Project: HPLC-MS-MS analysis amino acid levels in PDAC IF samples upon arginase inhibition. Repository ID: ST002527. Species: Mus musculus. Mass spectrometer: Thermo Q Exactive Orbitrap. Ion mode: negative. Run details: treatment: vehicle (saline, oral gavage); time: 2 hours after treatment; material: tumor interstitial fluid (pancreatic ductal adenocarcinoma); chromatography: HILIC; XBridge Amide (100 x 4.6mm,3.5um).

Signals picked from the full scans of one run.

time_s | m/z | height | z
622 | 119.947 | 1.8e5 | -
622 | 121.944 | 6.7e4 | -
622 | 125.900 | 5.1e4 | -
622 | 226.012 | 2.9e4 | -
623 | 74.962 | 2.9e4 | -
623 | 112.988 | 2.0e4 | -
625 | 78.959 | 2.8e5 | -
625 | 132.953 | 1.8e5 | -
625 | 175.001 | 9.7e4 | -
625 | 167.878 | 9.2e4 | -
625 | 114.936 | 7.5e4 | -
625 | 169.878 | 7.3e4 | -
625 | 134.950 | 6.1e4 | -
625 | 158.939 | 5.4e4 | -
625 | 137.025 | 4.4e4 | -
625 | 198.990 | 4.3e4 | -
625 | 156.986 | 4.2e4 | -
625 | 346.056 | 2.8e4 | -
625 | 262.955 | 2.2e4 | -
625 | 344.959 | 1.9e4 | -
625 | 117.929 | 1.7e4 | -
626 | 158.912 | 2.3e5 | -
626 | 89.022 | 1.9e5 | -
626 | 212.927 | 7.6e4 | -
626 | 89.034 | 4.8e4 | -
626 | 134.949 | 4.8e4 | -
626 | 285.271 | 2.1e4 | -
626 | 146.025 | 2.0e4 | -
628 | 160.911 | 2.3e5 | -
628 | 227.202 | 3.5e4 | -
628 | 154.929 | 3.0e4 | -
628 | 162.049 | 2.9e4 | -
628 | 141.801 | 2.5e4 | -
628 | 171.874 | 2.4e4 | -
628 | 136.946 | 2.3e4 | -
628 | 127.998 | 2.1e4 | -
628 | 113.036 | 1.7e4 | -
629 | 237.989 | 8.8e4 | -
629 | 125.900 | 5.5e4 | -
629 | 124.999 | 4.1e4 | -
629 | 97.975 | 1.8e4 | -
631 | 140.973 | 1.2e5 | -
631 | 274.141 | 3.3e4 | -
631 | 130.023 | 2.5e4 | -
631 | 400.307 | 1.7e4 | -
632 | 197.970 | 4.0e4 | -
632 | 119.030 | 2.9e4 | -
632 | 128.053 | 2.1e4 | -
632 | 178.842 | 2.0e4 | -
634 | 124.007 | 3.4e5 | -
634 | 215.033 | 3.3e5 | -
634 | 403.001 | 2.5e5 | -
634 | 141.063 | 2.1e5 | -
634 | 221.031 | 2.1e5 | -
634 | 280.979 | 1.1e5 | -
634 | 145.062 | 9.4e4 | -
634 | 123.061 | 6.2e4 | -
634 | 254.961 | 4.2e4 | -
634 | 136.100 | 3.2e4 | -
634 | 238.093 | 2.2e4 | -
634 | 209.989 | 2.1e4 | -
634 | 137.028 | 2.0e4 | -
634 | 301.052 | 2.0e4 | -
635 | 103.040 | 5.0e5 | -
635 | 141.061 | 1.3e5 | -
635 | 217.030 | 1.0e5 | -
637 | 125.018 | 1.7e4 | -
638 | 98.972 | 5.8e5 | -
638 | 114.936 | 8.3e4 | -
638 | 217.989 | 3.6e4 | -
638 | 121.031 | 3.2e4 | -
638 | 188.020 | 2.4e4 | -
638 | 123.056 | 2.1e4 | -
638 | 120.035 | 1.6e4 | -
640 | 119.017 | 6.9e5 | -
640 | 74.025 | 6.7e5 | -
640 | 103.040 | 5.5e5 | -
640 | 226.996 | 5.3e5 | 1
640 | 208.986 | 2.5e5 | -
640 | 142.999 | 2.0e5 | -
640 | 145.014 | 6.2e4 | -
640 | 122.025 | 5.1e4 | -
640 | 142.016 | 1.8e4 | -
641 | 73.030 | 4.4e5 | -
641 | 173.009 | 1.5e5 | 1
641 | 210.983 | 8.4e4 | -
641 | 137.041 | 1.8e4 | -
643 | 136.101 | 2.4e4 | -
643 | 146.025 | 1.7e4 | -
644 | 124.007 | 1.1e5 | -
644 | 387.026 | 5.6e4 | -
644 | 223.997 | 2.5e4 | -
644 | 106.041 | 2.2e4 | -
644 | 323.078 | 2.1e4 | -
644 | 61.990 | 1.7e4 | -
646 | 74.025 | 6.9e5 | -
646 | 103.040 | 5.5e5 | -
646 | 324.083 | 5.1e4 | -
646 | 99.045 | 2.0e4 | -
647 | 90.028 | 8.2e5 | -
